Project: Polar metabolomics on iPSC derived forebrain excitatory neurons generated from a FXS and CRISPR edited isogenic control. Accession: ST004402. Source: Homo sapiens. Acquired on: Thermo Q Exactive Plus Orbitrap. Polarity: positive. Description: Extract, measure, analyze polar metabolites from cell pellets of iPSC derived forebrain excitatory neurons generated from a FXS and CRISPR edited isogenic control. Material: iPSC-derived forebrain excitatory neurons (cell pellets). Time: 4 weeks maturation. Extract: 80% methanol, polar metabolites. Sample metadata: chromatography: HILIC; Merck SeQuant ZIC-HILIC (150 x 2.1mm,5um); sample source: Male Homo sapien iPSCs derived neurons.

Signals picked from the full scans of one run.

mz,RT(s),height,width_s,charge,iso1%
171.138,229,4.0e4,77,-,-
183.088,229,3.8e4,30,-,-
144.927,230,1.0e5,96,-,-
196.077,230,7.0e4,13,-,-
194.129,230,4.1e4,32,-,-
124.076,232,2.2e5,22,-,-
204.088,232,9.1e4,58,-,-
124.039,232,6.0e4,33,-,-
192.077,232,4.9e4,22,-,-
222.098,232,4.3e4,9,-,-
215.077,232,4.0e4,28,-,-
226.107,232,3.7e4,28,-,-
154.050,232,3.5e4,12,-,-
163.075,232,3.3e4,9,-,-
221.074,232,3.3e4,10,-,-
119.086,233,1.1e5,117,-,-
118.091,233,8.7e4,45,-,-
171.078,233,7.7e4,12,-,-
229.155,233,6.9e4,32,-,-
289.118,233,4.7e4,13,-,-
226.012,233,4.5e4,23,-,-
239.106,233,4.0e4,16,-,-
185.092,233,3.6e4,22,-,-
170.087,235,1.4e5,16,-,-
271.075,235,8.1e4,25,-,-
212.105,235,6.9e4,49,-,-
191.029,235,4.7e4,14,-,-
115.076,235,4.2e4,10,-,-
201.160,235,4.1e4,61,-,-
175.123,235,3.6e4,19,-,-
184.133,236,4.2e4,36,-,-
101.116,236,4.2e4,17,-,-
170.129,236,4.0e4,7,-,-
208.170,236,3.6e4,42,-,-
240.171,236,3.5e4,14,-,-
141.983,236,3.4e4,19,-,-
176.082,236,3.2e4,15,-,-
102.128,238,2.0e5,163,-,-
131.162,238,1.1e5,166,-,-
180.138,238,1.1e5,87,-,-
118.082,238,7.9e4,23,-,-
176.093,238,6.8e4,75,-,-
343.307,238,4.2e4,54,-,-
232.170,239,5.4e4,44,-,-
180.077,239,4.0e4,33,-,-
196.097,239,3.5e4,16,-,-
122.060,240,7.3e4,116,-,-
221.186,240,3.0e4,16,-,-
214.107,242,8.9e4,39,-,-
269.211,242,5.1e4,42,-,-
146.060,242,3.6e4,29,-,-
141.051,242,3.5e4,16,-,-
178.116,243,7.3e4,16,-,-
550.628,243,5.1e4,20,-,-
214.984,243,3.4e4,12,-,-
176.107,243,3.2e4,10,-,-
209.102,245,7.4e4,35,-,-
178.072,245,5.3e4,126,-,-
217.105,245,5.1e4,17,-,-
230.139,245,4.4e4,10,-,-
211.180,245,3.5e4,33,-,-
209.065,245,3.2e4,10,-,-
196.108,245,2.8e4,9,-,-
127.087,246,3.6e5,130,-,-
118.123,246,2.0e5,23,-,-
85.029,246,1.3e5,15,-,-
181.108,246,6.7e4,135,-,-
164.107,246,5.1e4,94,-,-
195.113,246,5.0e4,41,-,-
197.092,246,3.0e4,16,-,-
284.207,248,5.0e5,7,-,-
132.102,248,2.5e5,80,-,-
209.138,248,1.8e5,6,-,-
155.154,248,1.5e5,171,-,-
231.120,248,1.1e5,12,-,-
141.102,248,8.9e4,139,-,-
233.152,248,8.6e4,19,-,-
217.118,248,7.5e4,32,-,-
102.067,248,7.1e4,54,-,-
241.184,248,6.1e4,12,-,-
173.081,248,5.9e4,30,-,-
201.139,248,5.7e4,51,-,-
151.061,248,4.9e4,71,-,-
296.051,248,4.3e4,17,-,-
125.090,248,3.7e4,30,-,-
326.280,248,3.6e4,41,-,-
100.112,249,4.2e5,160,-,-
212.033,249,8.8e4,81,-,-
118.091,249,8.6e4,41,-,-
108.056,249,5.3e4,127,-,-
215.077,249,4.3e4,23,-,-
238.180,249,4.0e4,20,-,-
159.076,249,3.9e4,13,-,-
232.166,251,1.1e5,25,-,-
185.092,251,4.4e4,25,-,-
125.038,251,3.5e4,35,-,-
211.144,251,3.5e4,14,-,-
236.091,251,3.3e4,12,-,-
128.090,251,3.1e4,10,-,-
256.093,252,8.9e4,22,-,-
104.111,252,7.5e4,13,-,-
113.082,252,5.2e4,70,-,-
208.097,252,3.8e4,48,-,-
95.086,252,3.7e4,35,-,-
212.106,252,3.7e4,14,-,-
74.061,254,1.8e5,152,-,-
139.988,254,9.5e4,127,-,-
145.105,254,5.5e4,39,-,-
189.113,254,5.0e4,104,-,-
169.142,254,4.9e4,71,-,-
168.946,254,4.5e4,25,-,-
162.091,255,2.7e4,17,-,-
162.112,256,2.0e5,42,-,-
156.102,256,1.1e5,39,-,-
203.121,256,7.2e4,143,-,-
185.128,256,6.4e4,61,-,-
283.165,256,5.5e4,67,-,-
284.197,256,5.2e4,75,-,-
199.108,256,4.5e4,20,-,-
144.113,256,4.5e4,15,-,-
89.060,256,4.2e4,28,-,-
164.930,258,4.0e4,23,-,-
191.085,258,3.3e4,7,-,-
203.184,258,2.9e4,12,-,-
186.112,259,4.8e5,23,-,-
122.071,259,2.8e5,176,-,-
393.297,259,6.4e4,98,-,-
87.045,259,4.6e4,33,-,-
180.088,259,3.7e4,22,-,-
73.085,259,3.1e4,12,-,-
274.910,259,3.1e4,13,-,-
268.104,261,4.9e5,20,1,14
128.071,261,4.0e5,27,-,-
257.149,261,2.2e5,25,-,-
244.098,261,6.0e4,40,-,-
111.075,261,5.2e4,78,-,-
111.044,261,4.2e4,17,-,-
191.049,262,1.5e5,19,-,-
216.124,262,4.3e4,17,-,-
222.116,264,2.5e5,23,-,-
70.066,264,1.7e5,135,-,-
405.199,264,1.1e5,103,-,-
187.116,264,6.0e4,22,-,-
234.918,264,5.6e4,38,-,-
252.025,264,4.2e4,35,-,-
762.597,264,3.7e4,12,-,-
166.975,265,6.3e4,87,-,-
109.101,265,5.2e4,55,-,-
132.089,265,4.0e4,36,-,-
134.027,267,4.5e5,19,-,-
88.022,267,2.6e5,33,-,-
168.077,267,6.8e4,140,-,-
154.061,267,5.3e4,30,-,-
224.114,267,4.6e4,9,-,-
193.122,267,4.5e4,19,-,-
180.102,268,3.9e5,23,1,12
125.082,268,1.8e5,192,-,-
117.074,268,1.1e5,36,-,-
164.093,268,9.8e4,163,-,-
151.087,268,7.5e4,96,-,-
111.067,268,5.6e4,83,-,-
158.986,268,5.4e4,91,-,-
178.114,268,4.8e4,10,-,-
223.119,268,4.7e4,36,-,-
160.035,268,4.6e4,14,-,-
261.110,268,4.4e4,29,-,-
240.123,268,3.9e4,22,-,-
237.123,268,3.2e4,20,-,-
111.092,269,4.2e5,192,-,-
113.071,269,4.1e5,142,-,-
136.087,269,3.3e5,148,-,-
140.082,269,3.1e5,150,-,-
289.162,269,3.0e5,6,-,-
158.096,269,2.6e5,161,-,-
163.098,269,2.2e5,107,-,-
85.077,269,2.2e5,156,-,-
148.087,269,2.1e5,107,-,-
70.066,269,2.0e5,7,-,-
149.082,269,1.8e5,150,-,-
150.103,269,1.3e5,150,-,-
157.097,269,1.2e5,50,-,-
183.077,269,9.5e4,25,-,-
153.077,269,8.8e4,32,-,-
155.093,269,8.3e4,35,-,-
238.144,269,7.9e4,38,-,-
84.056,269,7.8e4,72,-,-
191.093,269,7.2e4,43,-,-
110.097,269,6.5e4,26,-,-
245.149,269,6.3e4,59,-,-
195.113,269,5.6e4,23,-,-
130.098,269,5.5e4,107,-,-
214.144,269,5.3e4,64,-,-
168.150,269,5.3e4,33,-,-
217.104,269,5.2e4,19,-,-
187.098,269,5.2e4,52,-,-
150.091,269,5.1e4,52,-,-
206.154,269,5.1e4,29,-,-
201.088,269,5.0e4,12,-,-
116.082,269,4.7e4,51,-,-
133.101,269,4.6e4,59,-,-
194.137,269,4.5e4,19,-,-
144.138,269,3.9e4,20,-,-
85.040,269,3.8e4,32,-,-
211.144,269,3.0e4,6,-,-
162.066,269,3.0e4,19,-,-
154.086,271,3.9e5,22,1,10
200.102,271,2.0e5,20,-,-
87.092,271,1.4e5,70,-,-
139.087,271,1.3e5,55,-,-
126.103,271,1.2e5,143,-,-
222.085,271,1.0e5,13,-,-
99.067,271,5.7e4,142,-,-
250.093,271,4.4e4,10,-,-
196.108,271,4.3e4,30,-,-
209.103,272,4.8e4,23,-,-
132.066,272,4.4e4,20,-,-
102.055,272,4.4e4,48,-,-
188.107,272,3.7e4,17,-,-
305.124,274,2.4e5,17,-,-
264.082,274,2.0e5,19,-,-
179.093,274,1.6e5,119,-,-
175.098,274,1.5e5,84,-,-
128.082,274,1.4e5,69,-,-
208.133,274,8.1e4,163,-,-
98.080,274,7.3e4,85,-,-
135.067,274,7.0e4,104,-,-
113.091,274,6.9e4,61,-,-
180.113,274,5.8e4,74,-,-
91.095,274,5.4e4,101,-,-
244.118,274,4.8e4,26,-,-
71.061,274,4.1e4,10,-,-
187.144,274,3.7e4,30,-,-
254.139,274,3.1e4,13,-,-
184.097,275,4.9e5,22,1,11
134.118,275,3.5e5,17,-,-
126.066,275,3.3e5,55,-,-
137.082,275,2.1e5,142,-,-
84.081,275,1.6e5,159,-,-
258.133,275,1.2e5,20,-,-
138.103,275,1.1e5,178,-,-
221.116,275,1.0e5,17,-,-
258.074,275,8.5e4,27,-,-
143.118,275,8.2e4,108,-,-
153.102,275,7.5e4,67,-,-
201.089,275,6.9e4,20,-,-
112.076,275,6.7e4,145,-,-
205.108,275,5.6e4,65,-,-
475.170,275,5.5e4,17,-,-
218.103,275,5.2e4,111,-,-
304.074,275,4.6e4,14,-,-
142.123,275,4.1e4,14,-,-
144.113,275,4.0e4,25,-,-
125.090,275,3.5e4,9,-,-
232.170,275,3.5e4,10,-,-
90.055,277,2.4e5,25,-,-
118.082,277,9.2e4,9,-,-
164.067,277,8.4e4,77,-,-
187.108,277,6.1e4,74,-,-
160.097,278,2.1e5,22,-,-
238.180,278,4.5e4,16,-,-
141.051,278,4.3e4,29,-,-
143.154,280,2.8e5,32,-,-
129.055,280,6.5e4,88,-,-
142.098,280,6.3e4,97,-,-
131.126,280,4.7e4,75,-,-
264.196,280,4.7e4,29,-,-
154.050,280,4.6e4,9,-,-
101.060,280,4.1e4,19,-,-
246.114,280,3.7e4,13,-,-
184.181,280,3.1e4,9,-,-
136.112,280,2.9e4,10,-,-
113.108,281,3.8e5,166,-,-
227.085,281,1.0e5,22,-,-
194.067,281,8.6e4,33,-,-
100.051,281,7.8e4,149,-,-
169.108,281,6.1e4,58,-,-
272.185,281,4.1e4,33,-,-
118.082,282,9.2e4,26,-,-
170.092,282,9.1e4,39,-,-
328.139,282,6.0e4,20,-,-
157.988,282,4.7e4,62,-,-
125.038,282,4.4e4,14,-,-
158.040,282,4.3e4,17,-,-
210.134,284,4.3e5,19,-,-
222.112,284,8.4e4,22,-,-
96.056,284,6.4e4,103,-,-
114.062,284,6.1e4,7,-,-
217.155,284,5.7e4,10,-,-
104.037,284,5.2e4,74,-,-
478.165,284,3.4e4,10,-,-
101.071,285,2.5e5,140,-,-
146.129,285,9.7e4,7,-,-
89.108,285,6.9e4,104,-,-
132.121,285,4.8e4,55,-,-
215.158,285,3.6e4,45,-,-
136.048,287,4.2e5,14,-,-
227.125,287,6.2e4,6,-,-
146.118,288,1.9e5,33,-,-
115.063,288,1.6e5,19,-,-
156.077,288,1.5e5,85,-,-
267.077,288,1.5e5,23,-,-
258.170,288,1.2e5,14,-,-
234.185,288,9.6e4,106,-,-
168.113,288,7.5e4,142,-,-
453.187,288,7.3e4,17,-,-
250.043,288,6.6e4,10,-,-
127.050,290,1.6e5,22,-,-
145.097,290,1.0e5,188,-,-
193.108,290,8.8e4,116,-,-
182.092,290,7.8e4,14,-,-
85.029,290,7.3e4,22,-,-
353.207,290,6.5e4,135,-,-
189.123,290,6.3e4,7,-,-
177.077,290,6.1e4,40,-,-
176.107,290,5.7e4,40,-,-
113.082,290,4.8e4,12,-,-
134.081,290,4.6e4,7,-,-
199.108,290,4.1e4,13,-,-
343.307,290,3.4e4,10,-,-
275.075,291,2.4e5,17,-,-
325.154,291,1.2e5,10,-,-
215.139,291,8.7e4,27,-,-
166.123,291,7.6e4,52,-,-
216.124,291,7.4e4,10,-,-
416.373,291,6.2e4,75,-,-
100.040,291,6.1e4,81,-,-
75.056,291,6.0e4,62,-,-
164.070,291,5.5e4,126,-,-
232.118,291,5.3e4,38,-,-
100.112,293,4.5e5,53,-,-
117.103,293,2.4e5,26,-,-
125.107,293,2.0e5,199,-,-
115.050,293,1.4e5,22,-,-
87.056,293,1.2e5,187,-,-
114.070,293,1.0e5,19,-,-
175.144,293,8.5e4,16,-,-
117.066,293,8.0e4,145,-,-
185.092,293,7.1e4,14,-,-
209.128,293,6.7e4,54,-,-
161.082,293,5.7e4,124,-,-
182.085,294,3.7e5,13,1,15
172.116,294,3.7e5,97,-,-
184.073,294,3.1e5,30,-,-
137.082,294,2.5e5,9,-,-
216.066,294,2.4e5,10,-,-
232.040,294,1.6e5,17,-,-
280.121,294,1.2e5,20,-,-
170.065,294,1.0e5,6,-,-
116.107,294,1.0e5,77,-,-
237.087,295,2.7e5,14,-,-
166.075,295,2.5e5,19,-,-
220.040,295,2.1e5,35,-,-
584.171,295,1.2e5,20,-,-
164.082,295,1.1e5,114,-,-
146.060,295,6.3e4,13,-,-
207.113,297,4.7e5,16,-,-
120.094,297,4.1e5,11,-,-
166.109,297,3.8e5,11,-,-
166.068,297,3.5e5,7,-,-
120.038,297,2.5e5,14,-,-
166.017,297,2.2e5,16,-,-
369.112,297,2.1e5,11,-,-
249.160,297,1.9e5,11,-,-
77.039,297,1.6e5,10,-,-
761.587,297,1.5e5,23,-,-
169.072,297,1.3e5,27,-,-
178.086,297,1.1e5,42,-,-
138.055,297,1.1e5,20,-,-
172.076,297,9.9e4,11,-,-
259.069,297,9.1e4,9,-,-
89.071,297,8.7e4,110,-,-
150.066,297,8.2e4,32,-,-
142.948,297,8.1e4,36,-,-
193.095,298,3.2e5,19,-,-
121.065,298,3.0e5,14,-,-
418.112,298,2.9e5,19,-,-
397.111,298,2.2e5,24,-,-
409.067,298,2.0e5,10,-,-
80.050,298,1.7e5,13,-,-
387.084,298,1.5e5,16,-,-
94.066,298,1.3e5,10,-,-
383.217,298,1.2e5,42,-,-
126.092,298,1.0e5,39,-,-
788.615,298,9.9e4,17,-,-
172.112,298,7.6e4,149,-,-
140.071,298,7.5e4,40,-,-
102.047,300,3.3e5,17,-,-
734.569,300,3.0e5,24,1,51
93.070,300,3.0e5,16,-,-
261.121,300,1.8e5,24,-,-
404.218,300,1.7e5,17,-,-
140.969,300,1.5e5,11,-,-
213.094,300,1.1e5,29,-,-
169.134,300,9.7e4,120,-,-
161.107,300,9.5e4,16,-,-
106.065,300,9.4e4,14,-,-
215.094,300,8.4e4,27,-,-
106.053,300,7.1e4,166,-,-
119.073,301,3.4e5,10,-,-
148.076,301,3.0e5,14,-,-
